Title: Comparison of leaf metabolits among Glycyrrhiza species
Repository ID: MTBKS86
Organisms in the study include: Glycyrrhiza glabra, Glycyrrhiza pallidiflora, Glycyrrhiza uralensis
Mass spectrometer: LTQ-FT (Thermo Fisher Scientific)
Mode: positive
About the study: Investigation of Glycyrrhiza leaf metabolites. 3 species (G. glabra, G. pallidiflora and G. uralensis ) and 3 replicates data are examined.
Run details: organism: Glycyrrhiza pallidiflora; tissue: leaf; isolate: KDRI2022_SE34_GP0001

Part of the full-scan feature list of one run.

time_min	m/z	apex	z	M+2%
43.45	412.220	5.3e4	-	-
43.48	394.209	2.6e4	-	-
43.50	235.181	9.5e4	-	-
43.50	696.417	9.4e4	1	8
43.50	701.373	9.0e4	1	-
43.50	411.205	8.5e4	1	-
43.50	1019.491	7.6e4	1	22
43.50	529.278	7.4e4	1	-
43.50	838.454	6.5e4	-	-
43.50	411.213	5.1e4	-	-
43.50	774.464	4.9e4	1	-
43.50	489.285	4.4e4	1	-
43.50	843.410	4.1e4	-	-
43.50	524.322	3.8e4	1	-
43.50	779.420	3.6e4	1	-
43.50	679.391	3.4e4	1	-
43.50	428.231	3.4e4	1	-
43.50	821.427	2.7e4	-	-
43.50	696.385	1.9e4	1	-
43.62	924.533	3.4e4	1	-
43.62	929.489	2.6e4	1	-
43.65	863.515	9.9e4	1	9
43.65	858.559	8.3e4	1	18
43.65	863.465	2.9e4	1	-
43.65	858.509	2.5e4	1	17
43.68	427.212	8.7e4	1	-
43.68	308.001	6.5e4	-	-
43.68	805.512	3.8e4	1	12
43.68	377.042	3.5e4	-	-
43.68	551.410	3.2e4	1	-
43.68	409.201	3.0e4	1	-
43.68	863.496	2.2e4	1	-
43.68	379.039	2.2e4	-	-
43.68	1035.487	2.1e4	1	-
43.68	787.501	2.0e4	1	-
43.72	635.416	3.6e4	-	-
43.72	625.447	1.9e4	-	-
43.75	907.507	6.9e4	1	-
43.75	365.175	5.0e4	-	-
43.75	441.214	3.0e4	-	-
43.75	921.485	2.6e4	-	-
43.75	423.217	2.5e4	-	-
43.75	441.222	1.9e4	-	-
43.79	458.254	9.2e4	1	-
43.79	380.033	6.2e4	1	11
43.79	705.422	2.6e4	1	-
43.79	1049.503	2.6e4	1	-
43.79	790.460	2.5e4	1	-
43.79	821.506	2.3e4	1	-
43.79	795.416	1.9e4	-	-
43.83	235.181	9.4e4	-	-
43.83	874.536	5.5e4	1	20
43.83	559.288	3.5e4	1	-
43.83	775.425	2.8e4	1	-
43.86	874.503	5.5e4	1	15
43.86	689.352	4.3e4	1	-
43.86	879.458	3.7e4	1	18
43.86	932.524	3.5e4	1	-
43.86	684.397	3.5e4	1	-
43.86	879.491	3.2e4	-	-
43.86	937.479	3.0e4	1	20
43.86	378.025	2.9e4	-	-
43.86	839.517	2.7e4	1	30
43.90	649.359	3.3e4	1	-
43.90	877.494	2.1e4	1	-
43.90	803.496	2.0e4	1	-
43.93	377.042	2.9e4	-	-
43.93	599.410	2.8e4	-	-
43.97	433.199	7.4e4	1	-
43.97	428.243	4.8e4	1	-
43.97	411.205	2.8e4	-	-
43.97	1019.491	2.7e4	1	-
44.00	378.037	1.0e5	-	-
44.00	235.181	8.2e4	-	-
44.03	741.255	2.4e4	1	-
44.08	309.998	5.4e4	-	-
44.08	895.504	4.3e4	1	15
44.08	540.947	2.2e4	-	-
44.11	890.549	6.1e4	1	17
44.14	235.177	5.1e4	-	-
44.14	559.288	1.8e4	-	-
44.19	739.203	6.7e4	1	10
44.22	378.026	3.0e4	-	-
44.25	235.181	8.7e4	-	-
44.25	861.499	4.5e4	1	-
44.25	856.543	4.2e4	1	-
44.25	377.042	3.2e4	-	-
44.31	391.191	2.3e4	-	-
44.31	725.260	2.2e4	1	-
44.33	423.217	5.6e4	-	-
44.33	458.254	3.8e4	1	-
44.33	463.209	2.7e4	1	-
44.33	1017.476	2.0e4	1	-
44.33	452.301	1.9e4	-	-
44.33	341.138	1.9e4	-	-
44.33	307.998	1.8e4	-	-
44.38	431.183	8.8e4	-	-
44.38	839.378	7.4e4	1	22
44.38	409.190	3.4e4	1	-
44.40	380.032	4.4e4	-	-
